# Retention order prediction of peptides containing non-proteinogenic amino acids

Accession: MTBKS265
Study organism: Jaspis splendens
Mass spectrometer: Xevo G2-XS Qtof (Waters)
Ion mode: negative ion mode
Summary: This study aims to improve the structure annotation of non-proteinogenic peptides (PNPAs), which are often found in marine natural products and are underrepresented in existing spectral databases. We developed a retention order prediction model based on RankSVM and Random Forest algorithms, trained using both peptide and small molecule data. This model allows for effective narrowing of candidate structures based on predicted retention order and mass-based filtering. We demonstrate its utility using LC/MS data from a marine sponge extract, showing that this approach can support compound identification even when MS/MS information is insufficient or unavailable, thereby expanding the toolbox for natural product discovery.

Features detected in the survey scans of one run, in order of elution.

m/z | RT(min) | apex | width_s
190.924 | 14.07 | 2.6e2 | 2
190.929 | 14.07 | 2.8e2 | 2
146.943 | 14.08 | 3.2e2 | 1
263.865 | 14.08 | 3.2e2 | 2
102.944 | 14.09 | 4.6e2 | 1
307.855 | 14.09 | 4.2e2 | 2
217.865 | 14.09 | 2.8e2 | 1
101.941 | 14.10 | 3.0e2 | 1
102.948 | 14.10 | 5.8e2 | 1
217.859 | 14.10 | 3.1e2 | 3
207.930 | 14.11 | 2.6e2 | 1
235.923 | 14.11 | 2.5e2 | 1
146.945 | 14.11 | 2.7e2 | 1
262.869 | 14.12 | 2.2e2 | 1
263.868 | 14.12 | 2.3e2 | 1
207.931 | 14.12 | 2.2e2 | 1
145.930 | 14.13 | 4.8e2 | 4
217.864 | 14.13 | 4.5e2 | 1
352.853 | 14.13 | 3.6e2 | 1
190.925 | 14.13 | 3.6e2 | 2
102.951 | 14.13 | 4.3e2 | 1
352.861 | 14.14 | 3.3e2 | 1
307.849 | 14.14 | 3.5e2 | 3
217.862 | 14.14 | 2.5e2 | 1
145.926 | 14.15 | 2.8e2 | 1
145.935 | 14.15 | 2.8e2 | 1
102.947 | 14.16 | 5.7e2 | 4
146.934 | 14.16 | 3.7e2 | 2
101.941 | 14.16 | 3.4e2 | 2
145.933 | 14.16 | 4.4e2 | 1
307.854 | 14.17 | 3.4e2 | 2
235.926 | 14.18 | 2.6e2 | 1
352.844 | 14.18 | 2.5e2 | 1
217.861 | 14.19 | 2.5e2 | 1
101.940 | 14.19 | 3.1e2 | 4
235.922 | 14.19 | 2.3e2 | 1
307.851 | 14.19 | 3.7e2 | 1
116.930 | 14.19 | 2.3e2 | 1
146.937 | 14.21 | 5.5e2 | 5
263.863 | 14.21 | 3.6e2 | 1
217.866 | 14.21 | 2.5e2 | 1
145.935 | 14.21 | 3.8e2 | 1
262.864 | 14.21 | 2.4e2 | 1
263.874 | 14.21 | 3.1e2 | 0
307.856 | 14.21 | 3.6e2 | 1
102.947 | 14.22 | 4.1e2 | 1
235.925 | 14.22 | 3.1e2 | 1
307.866 | 14.22 | 2.5e2 | 1
307.847 | 14.23 | 2.7e2 | 1
207.932 | 14.23 | 2.8e2 | 1
190.924 | 14.23 | 2.2e2 | 2
307.856 | 14.23 | 4.2e2 | 0
146.946 | 14.24 | 2.8e2 | 1
145.928 | 14.25 | 5.6e2 | 1
263.861 | 14.25 | 2.3e2 | 1
102.949 | 14.25 | 3.3e2 | 1
352.849 | 14.25 | 3.0e2 | 1
146.941 | 14.25 | 2.8e2 | 1
218.871 | 14.26 | 2.4e2 | 1
190.932 | 14.26 | 2.2e2 | 2
146.937 | 14.26 | 4.9e2 | 2
101.939 | 14.27 | 5.3e2 | 1
352.859 | 14.27 | 4.3e2 | 1
145.930 | 14.27 | 5.9e2 | 3
307.863 | 14.27 | 3.4e2 | 1
102.946 | 14.27 | 4.2e2 | 1
235.926 | 14.28 | 4.8e2 | 2
307.848 | 14.28 | 2.9e2 | 1
102.949 | 14.28 | 4.8e2 | 1
116.928 | 14.28 | 2.6e2 | 1
307.854 | 14.29 | 2.2e2 | 1
217.858 | 14.29 | 3.3e2 | 2
352.862 | 14.30 | 3.9e2 | 1
102.947 | 14.30 | 3.0e2 | 1
352.854 | 14.30 | 4.2e2 | 1
307.855 | 14.31 | 3.5e2 | 0
101.941 | 14.31 | 3.7e2 | 3
145.925 | 14.32 | 2.7e2 | 1
102.950 | 14.32 | 4.8e2 | 1
207.928 | 14.32 | 2.3e2 | 1
307.851 | 14.32 | 2.3e2 | 1
101.937 | 14.32 | 2.5e2 | 1
352.857 | 14.33 | 4.3e2 | 1
217.864 | 14.33 | 2.5e2 | 1
146.937 | 14.33 | 5.5e2 | 3
207.924 | 14.34 | 2.3e2 | 1
146.940 | 14.34 | 4.6e2 | 3
235.925 | 14.34 | 4.4e2 | 1
101.945 | 14.34 | 2.6e2 | 1
307.855 | 14.35 | 4.6e2 | 1
235.920 | 14.35 | 4.0e2 | 1
218.865 | 14.36 | 2.6e2 | 1
102.947 | 14.37 | 4.0e2 | 4
262.854 | 14.37 | 2.4e2 | 1
101.940 | 14.38 | 3.7e2 | 1
146.935 | 14.38 | 3.3e2 | 1
307.853 | 14.38 | 2.8e2 | 1
217.862 | 14.38 | 3.2e2 | 1
145.936 | 14.38 | 5.0e2 | 1
190.926 | 14.38 | 3.0e2 | 1
